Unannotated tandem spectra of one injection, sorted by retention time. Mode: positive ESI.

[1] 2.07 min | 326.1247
113.028:9.83%,
115.062:10.25%,
137.047:11.09%,
151.065:9.20%,
164.072:76.17%,
165.078:19.67%,
166.051:21.96%,
166.085:54.20%,
167.091:15.89%,
171.032:10.25%,
190.091:10.88%,
192.102:9.20%,
196.100:100.00%,
197.105:18.20%,
203.976:10.67%,
209.064:9.00%,
221.026:10.04%,
221.980:10.88%,
235.018:9.20%,
248.955:9.83%,
263.981:8.58%,
326.124:12.98%

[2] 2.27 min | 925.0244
245.940:3.67%,
260.986:3.18%,
320.943:3.24%,
341.927:3.97%,
342.919:3.67%,
361.955:3.67%,
398.379:3.42%,
411.923:3.18%,
453.949:4.28%,
545.954:4.15%,
565.961:6.29%,
639.874:3.30%,
649.967:3.18%,
677.979:14.97%,
678.962:4.03%,
734.836:3.54%,
789.983:19.73%,
790.989:4.89%,
807.977:3.48%,
922.007:100.00%,
923.010:47.53%,
925.026:5.87%

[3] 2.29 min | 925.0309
152.999:4.24%,
167.031:3.48%,
170.946:4.30%,
175.994:3.29%,
243.965:3.35%,
250.910:6.20%,
256.971:4.11%,
319.955:5.50%,
321.931:5.82%,
360.942:3.60%,
451.946:3.41%,
474.942:3.35%,
512.003:3.35%,
565.968:10.56%,
657.983:3.92%,
677.821:4.43%,
677.979:9.74%,
678.975:3.98%,
789.990:14.98%,
921.496:3.79%,
922.013:100.00%,
923.012:42.29%

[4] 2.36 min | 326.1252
104.055:10.60%,
106.029:12.05%,
106.070:13.73%,
120.082:10.60%,
132.038:11.80%,
136.045:12.29%,
138.060:12.29%,
138.993:12.05%,
150.052:13.73%,
151.064:16.63%,
164.068:77.34%,
165.077:31.32%,
166.050:31.81%,
166.086:62.65%,
167.093:10.85%,
169.920:10.60%,
196.059:11.08%,
196.097:100.00%,
198.900:11.08%,
233.945:11.57%,
258.945:12.52%,
267.124:13.98%

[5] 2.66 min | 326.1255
102.042:6.96%,
106.064:11.07%,
128.980:7.09%,
131.032:13.56%,
134.059:13.18%,
136.074:6.96%,
138.058:7.21%,
151.063:8.33%,
164.072:70.02%,
165.075:31.35%,
166.049:38.18%,
166.087:100.00%,
167.088:9.70%,
169.038:6.59%,
185.924:6.71%,
192.104:8.70%,
196.097:73.24%,
197.099:10.82%,
222.113:13.06%,
294.091:7.84%,
295.113:7.96%,
326.126:11.69%

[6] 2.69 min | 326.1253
104.049:15.19%,
107.077:16.21%,
118.071:9.22%,
131.036:16.21%,
131.072:9.05%,
137.058:15.01%,
138.055:15.70%,
146.109:9.39%,
151.061:32.25%,
158.185:9.22%,
164.071:100.00%,
165.078:54.25%,
166.051:30.88%,
166.085:91.46%,
167.091:12.62%,
192.064:9.39%,
196.098:95.41%,
197.104:14.84%,
210.869:9.22%,
216.971:10.41%,
234.000:9.39%,
326.124:26.10%

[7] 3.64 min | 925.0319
167.935:3.38%,
247.925:5.66%,
248.913:3.32%,
299.919:4.94%,
319.932:3.64%,
354.230:3.90%,
413.924:3.19%,
433.943:3.64%,
451.961:3.38%,
462.971:3.58%,
479.677:3.51%,
505.529:4.23%,
545.968:3.19%,
565.959:5.33%,
566.937:4.55%,
585.369:3.45%,
675.969:4.36%,
677.975:5.79%,
789.994:16.39%,
791.002:7.61%,
922.008:100.00%,
923.009:45.02%

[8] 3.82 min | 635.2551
105.982:6.83%,
115.095:6.83%,
132.943:7.66%,
201.002:7.04%,
219.017:7.45%,
224.967:6.42%,
257.104:8.70%,
269.099:7.45%,
273.031:8.07%,
282.913:7.87%,
300.971:10.77%,
315.075:8.70%,
329.125:100.00%,
330.126:24.22%,
331.130:17.60%,
332.134:8.70%,
333.092:9.73%,
335.056:10.56%,
359.943:8.07%,
390.388:8.49%,
494.967:10.14%,
518.744:8.07%

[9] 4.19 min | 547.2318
115.963:22.35%,
154.067:22.96%,
181.086:19.34%,
182.097:26.59%,
194.060:100.00%,
209.113:25.37%,
214.085:25.07%,
215.099:27.49%,
216.101:40.48%,
220.076:18.73%,
226.085:77.93%,
228.086:25.07%,
237.100:38.06%,
240.103:51.37%,
265.097:18.43%,
269.131:64.36%,
270.130:38.38%,
283.153:20.54%,
317.131:19.03%,
339.172:19.03%,
340.173:29.00%,
367.155:20.85%

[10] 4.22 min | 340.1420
100.047:8.58%,
104.057:8.21%,
127.032:8.03%,
131.078:9.49%,
133.030:10.03%,
136.168:9.85%,
145.041:8.76%,
149.910:8.03%,
151.065:8.03%,
164.072:28.10%,
165.078:16.24%,
166.051:30.66%,
166.086:60.06%,
167.090:16.78%,
183.193:8.39%,
186.097:8.76%,
189.074:10.22%,
196.096:100.00%,
197.088:8.03%,
216.048:8.39%,
220.116:8.58%,
340.140:29.00%

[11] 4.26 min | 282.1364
111.055:8.06%,
112.990:8.25%,
119.046:9.21%,
128.093:11.13%,
131.000:6.91%,
132.043:10.56%,
134.176:7.29%,
138.054:9.98%,
147.008:8.83%,
152.032:11.13%,
152.119:11.32%,
163.985:7.10%,
164.071:15.73%,
165.080:11.52%,
166.051:23.80%,
166.087:7.48%,
167.059:47.61%,
182.081:100.00%,
184.078:8.45%,
196.094:12.48%,
220.988:9.59%,
282.140:8.45%

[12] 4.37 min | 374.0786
107.050:7.91%,
117.034:19.85%,
124.989:19.40%,
128.975:8.06%,
135.046:42.85%,
145.029:30.74%,
151.038:7.61%,
151.095:8.21%,
152.983:11.19%,
153.990:11.05%,
163.039:100.00%,
164.042:31.79%,
168.039:9.41%,
178.031:7.76%,
197.038:7.76%,
213.006:12.24%,
215.050:14.93%,
218.998:14.93%,
222.983:8.21%,
237.004:10.30%,
255.017:15.53%,
351.034:9.25%

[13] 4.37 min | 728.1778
163.039:40.33%,
164.042:3.82%,
197.044:4.90%,
215.052:6.51%,
359.071:8.07%,
377.084:100.00%,
378.088:15.05%,
411.057:3.49%

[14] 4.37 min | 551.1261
124.991:6.83%,
135.043:16.42%,
145.028:7.31%,
163.040:100.00%,
164.042:11.00%,
167.000:5.50%,
185.014:12.71%,
200.984:9.96%,
203.020:8.25%,
213.007:9.96%,
218.995:6.74%,
237.005:7.68%,
255.018:8.73%,
267.052:5.22%,
273.014:6.74%,
338.141:6.45%,
369.043:5.31%,
381.005:6.55%,
393.048:6.64%,
405.072:7.59%,
411.061:10.34%,
429.069:6.93%

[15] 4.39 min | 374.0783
107.050:4.61%,
110.979:4.78%,
117.033:7.54%,
122.099:4.86%,
124.991:6.29%,
135.045:19.36%,
145.030:10.98%,
151.009:5.62%,
163.040:100.00%,
164.045:6.20%,
195.010:5.28%,
213.011:7.54%,
218.997:6.12%,
231.017:8.04%,
237.005:12.57%,
249.033:7.46%,
255.021:11.48%,
267.039:4.44%,
273.032:5.45%,
333.026:5.11%,
351.040:6.29%,
357.030:4.69%

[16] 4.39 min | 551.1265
116.983:5.08%,
135.047:7.46%,
145.027:9.59%,
155.007:4.43%,
163.040:100.00%,
164.041:11.07%,
169.020:4.67%,
175.044:4.43%,
195.079:4.75%,
213.006:6.64%,
231.018:11.88%,
237.009:10.41%,
239.016:4.75%,
255.015:6.07%,
279.087:4.75%,
351.038:7.38%,
367.039:4.43%,
393.046:11.40%,
394.054:4.51%,
411.057:10.00%,
429.067:13.28%,
482.698:4.43%

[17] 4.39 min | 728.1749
163.039:35.08%,
164.042:3.46%,
215.053:5.35%,
359.072:4.14%,
374.074:4.26%,
377.085:100.00%,
378.086:18.47%,
429.063:3.79%,
585.112:3.36%

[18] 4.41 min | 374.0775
117.037:7.82%,
135.043:17.46%,
136.046:8.33%,
145.029:12.70%,
146.032:7.82%,
151.041:10.05%,
152.985:8.43%,
162.951:6.29%,
163.039:100.00%,
164.041:14.51%,
170.026:5.58%,
185.009:8.12%,
193.838:5.38%,
211.040:5.58%,
213.011:9.14%,
218.998:7.31%,
231.015:7.31%,
237.006:8.12%,
238.015:7.62%,
255.013:8.02%,
273.026:15.23%,
345.044:9.03%

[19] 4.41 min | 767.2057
109.925:7.28%,
134.054:7.28%,
163.039:26.10%,
185.021:7.74%,
185.045:8.34%,
185.804:9.86%,
207.063:16.85%,
213.066:7.43%,
233.041:15.03%,
251.053:40.21%,
255.083:15.93%,
377.082:40.06%,
378.097:8.50%,
385.116:7.14%,
411.195:8.04%,
412.206:9.11%,
413.104:100.00%,
413.180:11.54%,
414.110:14.11%,
415.112:13.50%,
415.155:8.80%,
663.144:7.28%

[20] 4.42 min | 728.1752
163.040:38.28%,
164.045:4.97%,
197.044:3.90%,
215.052:6.84%,
359.071:5.31%,
374.075:3.41%,
377.085:100.00%,
378.088:13.16%,
411.065:3.52%,
585.104:4.73%

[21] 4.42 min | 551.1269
135.042:9.37%,
145.028:9.46%,
163.040:100.00%,
164.042:12.52%,
165.044:7.66%,
213.004:7.12%,
218.994:6.04%,
231.013:9.73%,
237.005:7.12%,
255.015:6.58%,
273.033:11.35%,
333.027:5.68%,
341.055:6.94%,
349.020:6.85%,
349.066:6.30%,
351.037:5.86%,
369.054:5.76%,
387.065:10.63%,
393.048:6.58%,
394.049:5.50%,
411.057:17.93%,
429.075:7.21%

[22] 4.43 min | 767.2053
122.845:9.34%,
145.041:8.47%,
160.983:8.17%,
162.996:14.01%,
163.040:7.59%,
181.013:11.54%,
185.021:8.32%,
203.054:7.30%,
233.040:9.92%,
251.049:41.31%,
252.059:16.35%,
255.089:8.17%,
274.097:7.59%,
311.065:7.30%,
369.111:9.64%,
377.085:55.47%,
378.091:10.80%,
413.106:100.00%,
414.111:39.40%,
415.118:9.49%,
429.100:8.47%,
469.716:8.76%

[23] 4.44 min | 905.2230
117.048:8.20%,
143.010:7.76%,
149.815:8.20%,
163.039:100.00%,
164.039:13.32%,
201.064:7.90%,
373.718:8.34%,
374.073:75.68%,
375.079:9.08%,
387.062:9.52%,
393.051:11.42%,
411.059:11.86%,
429.069:21.81%,
430.049:7.32%,
551.120:12.01%,
551.618:8.20%,
552.640:12.45%,
567.107:14.20%,
585.102:20.06%,
587.113:8.93%,
747.139:34.84%,
748.140:20.79%

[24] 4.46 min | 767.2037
111.985:12.04%,
119.940:9.84%,
163.039:17.72%,
197.039:10.06%,
203.052:11.82%,
233.035:9.84%,
236.102:12.04%,
242.977:9.63%,
251.054:34.13%,
254.992:9.63%,
307.117:10.06%,
370.120:12.04%,
377.083:27.12%,
377.905:10.06%,
378.088:10.06%,
411.155:10.50%,
413.106:100.00%,
414.116:25.61%,
415.110:15.76%,
417.136:15.98%,
471.089:9.84%,
478.514:10.50%

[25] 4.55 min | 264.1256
98.133:6.87%,
104.050:24.87%,
105.053:10.62%,
106.064:6.48%,
108.045:6.22%,
115.103:6.60%,
117.072:6.35%,
121.043:6.09%,
122.057:9.20%,
124.097:7.12%,
134.063:11.66%,
139.044:6.22%,
145.026:9.58%,
160.081:7.64%,
163.040:6.48%,
164.002:7.25%,
164.071:100.00%,
165.075:22.28%,
167.062:6.09%,
191.036:6.60%,
204.104:6.09%,
210.021:6.60%

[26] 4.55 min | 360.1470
95.050:18.58%,
119.026:11.47%,
119.048:11.24%,
123.046:20.64%,
134.063:11.47%,
141.053:11.01%,
147.046:32.57%,
148.052:11.69%,
154.052:10.32%,
155.002:10.32%,
164.071:19.26%,
165.057:30.05%,
166.049:15.82%,
166.085:41.06%,
185.013:12.84%,
196.098:100.00%,
197.105:22.71%,
209.099:11.47%,
221.971:11.69%,
222.108:11.01%,
249.131:10.32%,
277.038:11.47%

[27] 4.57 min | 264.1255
104.049:12.78%,
105.057:5.04%,
106.064:3.77%,
115.154:3.03%,
118.066:3.30%,
119.068:4.24%,
120.081:5.45%,
120.099:3.30%,
121.080:3.03%,
132.043:3.77%,
134.064:7.67%,
135.042:4.17%,
137.045:3.03%,
146.058:3.16%,
161.109:3.43%,
162.928:3.83%,
163.923:3.36%,
164.071:100.00%,
165.075:12.10%,
222.063:3.09%,
247.108:3.50%,
264.125:7.40%

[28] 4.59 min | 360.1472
95.050:39.48%,
106.066:10.96%,
110.872:12.72%,
119.051:63.82%,
120.052:11.18%,
121.070:13.16%,
123.044:100.00%,
136.991:13.82%,
147.048:64.01%,
147.092:10.53%,
164.072:24.78%,
165.080:10.96%,
166.046:23.24%,
166.088:84.86%,
167.093:19.96%,
174.990:10.75%,
181.074:10.53%,
188.065:11.62%,
196.059:10.96%,
196.097:78.52%,
197.098:17.10%,
235.076:12.28%

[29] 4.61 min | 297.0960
95.910:7.45%,
105.131:7.74%,
106.066:12.84%,
107.068:8.03%,
119.070:7.74%,
138.054:16.06%,
150.059:7.89%,
151.062:12.26%,
152.037:8.17%,
164.072:66.26%,
165.077:21.61%,
166.049:39.28%,
166.088:75.49%,
167.055:11.24%,
167.088:20.00%,
168.063:8.61%,
169.044:8.47%,
181.070:7.59%,
182.081:25.98%,
195.975:7.59%,
196.098:100.00%,
197.103:12.99%

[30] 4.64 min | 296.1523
106.066:4.56%,
120.082:7.86%,
122.060:3.58%,
132.043:5.77%,
134.060:6.70%,
137.047:4.05%,
138.057:13.29%,
150.056:4.14%,
151.063:8.56%,
152.034:7.60%,
164.070:62.11%,
165.077:15.97%,
166.050:35.50%,
166.086:84.81%,
167.055:13.15%,
167.091:7.52%,
169.038:5.15%,
182.081:30.13%,
196.097:100.00%,
197.099:6.59%,
266.139:4.42%,
296.150:20.19%

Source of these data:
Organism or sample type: Psychotria acuminata
Acquired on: impact
Preparation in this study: Plant extracts analysed at 10x, 20x or 100x dilution by LC-MS/MS on a Bruker impact QTOF.
Run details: material: plant extract; dose: 10x dilution
Dataset: Psychotria Plant Extracts
Keywords: Psychotria, Plant
